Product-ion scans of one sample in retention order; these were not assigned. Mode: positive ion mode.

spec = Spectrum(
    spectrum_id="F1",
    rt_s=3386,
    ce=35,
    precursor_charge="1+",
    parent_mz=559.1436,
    peaks={247.152: 24, 251.051: 21, 255.289: 8, 390.890: 31, 429.315: 23, 486.529: 14, 502.451: 25, 513.226: 14, 540.959: 100, 541.685: 41, 544.498: 7}
)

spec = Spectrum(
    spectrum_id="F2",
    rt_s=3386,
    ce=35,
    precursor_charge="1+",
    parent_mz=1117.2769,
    peaks={448.909: 50, 617.400: 100, 1070.996: 17}
)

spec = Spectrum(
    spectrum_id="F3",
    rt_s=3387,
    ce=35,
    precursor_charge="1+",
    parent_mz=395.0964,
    peaks={119.038: 6, 127.040: 4, 146.931: 100, 164.942: 6, 213.101: 2, 231.102: 9, 273.204: 2, 291.183: 13, 377.098: 14}
)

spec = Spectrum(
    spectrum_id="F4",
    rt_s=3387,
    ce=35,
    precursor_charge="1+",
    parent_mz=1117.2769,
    peaks={425.345: 14, 599.431: 78, 617.229: 55, 618.325: 100, 646.418: 94, 1100.257: 34}
)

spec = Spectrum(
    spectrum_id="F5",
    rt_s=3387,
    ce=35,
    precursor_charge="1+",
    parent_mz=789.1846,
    peaks={230.971: 15, 255.128: 7, 273.039: 7, 291.048: 4, 321.185: 3, 339.189: 5, 359.067: 4, 377.156: 14, 395.240: 100, 425.114: 13, 503.256: 3, 541.018: 16, 589.176: 4, 607.165: 20, 625.274: 15, 685.270: 20, 703.196: 7, 727.176: 36, 745.114: 3, 753.265: 64, 770.381: 4, 771.176: 31}
)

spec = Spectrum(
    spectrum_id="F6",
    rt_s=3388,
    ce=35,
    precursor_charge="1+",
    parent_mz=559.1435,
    peaks={255.098: 34, 293.125: 30, 296.354: 26, 341.227: 16, 353.309: 8, 423.491: 28, 487.094: 10, 499.095: 10, 523.359: 15, 540.331: 67, 541.295: 100}
)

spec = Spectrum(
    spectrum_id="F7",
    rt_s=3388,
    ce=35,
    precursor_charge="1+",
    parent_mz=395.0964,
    peaks={119.008: 5, 126.999: 3, 146.938: 100, 164.967: 6, 212.997: 1, 231.080: 8, 273.049: 1, 291.135: 13, 377.131: 12}
)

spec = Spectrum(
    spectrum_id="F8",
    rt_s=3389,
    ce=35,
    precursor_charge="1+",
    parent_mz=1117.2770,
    peaks={341.338: 18, 448.300: 5, 617.373: 100, 636.839: 56, 818.245: 21}
)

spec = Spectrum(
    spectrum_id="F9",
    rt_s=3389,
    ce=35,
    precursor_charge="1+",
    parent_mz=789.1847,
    peaks={231.045: 11, 255.118: 12, 273.069: 6, 321.188: 6, 338.908: 9, 359.048: 10, 377.032: 20, 395.150: 100, 425.164: 17, 540.716: 8, 541.318: 15, 589.109: 8, 607.145: 22, 624.687: 4, 625.382: 11, 685.342: 25, 703.387: 8, 727.230: 37, 745.308: 7, 753.233: 74, 770.669: 20, 771.336: 25}
)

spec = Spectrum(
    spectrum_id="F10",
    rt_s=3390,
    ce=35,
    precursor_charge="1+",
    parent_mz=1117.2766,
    peaks={617.186: 100, 861.835: 93, 955.783: 76, 1085.639: 62}
)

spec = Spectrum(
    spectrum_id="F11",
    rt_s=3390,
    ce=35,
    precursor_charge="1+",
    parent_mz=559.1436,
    peaks={231.077: 48, 256.996: 10, 293.210: 41, 395.115: 62, 396.358: 39, 460.521: 43, 517.360: 9, 525.846: 25, 541.546: 100}
)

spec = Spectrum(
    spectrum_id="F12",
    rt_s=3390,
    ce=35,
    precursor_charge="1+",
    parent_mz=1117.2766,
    peaks={333.371: 49, 585.598: 24, 599.307: 59, 617.235: 66, 618.304: 100, 737.214: 30, 823.164: 46}
)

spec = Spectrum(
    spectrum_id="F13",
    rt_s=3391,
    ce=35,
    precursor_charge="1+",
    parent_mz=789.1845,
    peaks={231.029: 13, 254.961: 10, 272.983: 7, 291.133: 3, 321.167: 5, 339.030: 3, 359.084: 6, 377.140: 17, 395.154: 100, 424.990: 14, 503.101: 3, 541.190: 26, 571.302: 3, 589.339: 4, 607.273: 26, 625.170: 13, 685.344: 18, 703.188: 7, 727.226: 32, 745.303: 5, 753.237: 62, 771.106: 44}
)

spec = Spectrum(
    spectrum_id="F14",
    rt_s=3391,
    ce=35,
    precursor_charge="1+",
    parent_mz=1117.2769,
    peaks={449.357: 26, 599.503: 7, 834.475: 16, 1054.455: 100, 1081.464: 45}
)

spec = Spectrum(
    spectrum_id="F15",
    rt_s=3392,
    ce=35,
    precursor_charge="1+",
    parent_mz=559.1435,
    peaks={377.386: 63, 469.179: 33, 487.201: 13, 495.883: 77, 498.932: 15, 500.338: 56, 540.263: 40, 541.329: 100}
)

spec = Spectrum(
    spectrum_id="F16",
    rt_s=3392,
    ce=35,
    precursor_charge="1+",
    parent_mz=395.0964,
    peaks={119.015: 5, 126.977: 3, 146.969: 100, 164.972: 5, 212.981: 2, 231.070: 6, 291.047: 13, 377.152: 11}
)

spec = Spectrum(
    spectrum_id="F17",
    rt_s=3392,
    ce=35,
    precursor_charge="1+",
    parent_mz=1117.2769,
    peaks={556.408: 50, 600.438: 27, 639.571: 23, 771.330: 100, 936.776: 47, 989.471: 27, 1074.433: 54, 1085.546: 56}
)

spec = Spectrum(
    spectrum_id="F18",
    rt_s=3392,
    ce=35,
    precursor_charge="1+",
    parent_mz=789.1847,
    peaks={231.118: 13, 255.096: 9, 273.100: 7, 296.923: 3, 321.120: 4, 339.124: 6, 359.198: 3, 377.057: 14, 395.220: 100, 425.100: 18, 467.110: 3, 541.139: 24, 563.460: 3, 606.620: 6, 607.264: 28, 625.190: 17, 685.231: 21, 703.160: 8, 727.208: 33, 745.246: 3, 753.183: 63, 771.133: 28}
)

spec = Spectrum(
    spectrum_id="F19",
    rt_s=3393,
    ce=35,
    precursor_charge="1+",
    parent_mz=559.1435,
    peaks={166.183: 38, 265.125: 31, 307.087: 100, 459.992: 25, 499.209: 32, 501.947: 72, 523.065: 69, 527.057: 82, 528.965: 37, 541.219: 59}
)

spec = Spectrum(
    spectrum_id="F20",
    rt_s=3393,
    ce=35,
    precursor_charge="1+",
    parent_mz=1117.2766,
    peaks={617.398: 100, 1071.829: 9}
)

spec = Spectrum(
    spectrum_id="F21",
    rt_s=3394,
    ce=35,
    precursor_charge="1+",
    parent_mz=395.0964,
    peaks={119.051: 4, 126.934: 3, 146.957: 100, 165.052: 5, 213.108: 2, 231.139: 7, 255.140: 1, 273.030: 1, 291.143: 11, 377.228: 13}
)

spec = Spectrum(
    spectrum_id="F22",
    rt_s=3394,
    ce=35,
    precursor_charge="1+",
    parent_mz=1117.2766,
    peaks={377.115: 67, 416.994: 35, 441.286: 10, 617.230: 95, 696.139: 41, 937.620: 29, 956.552: 84, 1081.196: 13, 1099.401: 100, 1100.452: 35, 1101.724: 16}
)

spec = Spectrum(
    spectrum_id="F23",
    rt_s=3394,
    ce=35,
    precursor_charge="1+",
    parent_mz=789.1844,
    peaks={231.017: 10, 255.094: 8, 273.188: 6, 321.002: 6, 339.016: 6, 359.129: 6, 377.141: 15, 395.182: 100, 424.995: 15, 449.069: 3, 478.997: 3, 503.206: 4, 541.205: 18, 588.931: 2, 607.224: 20, 625.182: 19, 685.328: 20, 703.227: 5, 727.224: 28, 745.316: 3, 753.201: 64, 771.085: 34}
)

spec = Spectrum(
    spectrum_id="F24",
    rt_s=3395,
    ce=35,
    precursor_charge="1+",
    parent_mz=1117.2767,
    peaks={338.228: 8, 617.159: 100, 871.813: 56, 1059.690: 16, 1085.174: 48}
)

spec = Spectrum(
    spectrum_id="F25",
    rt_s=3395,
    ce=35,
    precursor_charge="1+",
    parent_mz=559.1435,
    peaks={217.142: 6, 292.980: 67, 395.402: 60, 425.378: 17, 437.268: 9, 467.866: 13, 499.349: 6, 500.320: 18, 502.494: 24, 514.324: 20, 515.871: 68, 531.215: 9, 540.543: 10, 541.333: 100, 542.854: 12}
)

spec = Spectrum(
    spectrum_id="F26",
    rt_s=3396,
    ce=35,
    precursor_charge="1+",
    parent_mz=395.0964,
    peaks={118.986: 4, 126.976: 2, 147.019: 100, 164.952: 5, 212.908: 1, 231.103: 6, 273.084: 2, 291.202: 13, 377.214: 12}
)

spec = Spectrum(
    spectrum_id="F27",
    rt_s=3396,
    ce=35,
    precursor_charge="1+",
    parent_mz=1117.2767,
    peaks={600.376: 19, 617.351: 90, 618.264: 100, 673.818: 38}
)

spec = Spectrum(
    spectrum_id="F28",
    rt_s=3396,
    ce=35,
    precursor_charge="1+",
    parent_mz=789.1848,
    peaks={231.118: 13, 255.180: 10, 273.093: 4, 321.099: 9, 339.134: 10, 359.047: 7, 377.062: 13, 395.179: 100, 425.153: 16, 443.107: 4, 503.271: 3, 541.073: 19, 589.139: 5, 607.109: 27, 625.281: 16, 685.387: 17, 703.218: 5, 727.171: 35, 735.305: 3, 745.152: 3, 753.204: 75, 771.103: 38}
)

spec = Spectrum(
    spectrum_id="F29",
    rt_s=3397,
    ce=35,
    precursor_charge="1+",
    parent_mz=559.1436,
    peaks={269.042: 21, 273.167: 11, 377.290: 35, 394.362: 13, 404.266: 31, 407.425: 20, 432.807: 15, 512.922: 14, 514.610: 43, 515.322: 39, 522.526: 55, 536.551: 100, 540.955: 97}
)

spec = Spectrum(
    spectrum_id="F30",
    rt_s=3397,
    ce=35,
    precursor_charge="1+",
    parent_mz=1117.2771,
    peaks={449.418: 19, 617.294: 100, 940.400: 30, 1081.693: 27}
)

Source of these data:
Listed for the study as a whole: Petroselinum crispum, blank sample
Mass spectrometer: LTQ-FT (Thermo Fisher Scientific)
This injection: organism: Petroselinum crispum; cultivar: Paramount; tissue: shoot; treatment: cultivation shelf grown, 15N labeled
Title: LC-MS analysis of parsley
Repository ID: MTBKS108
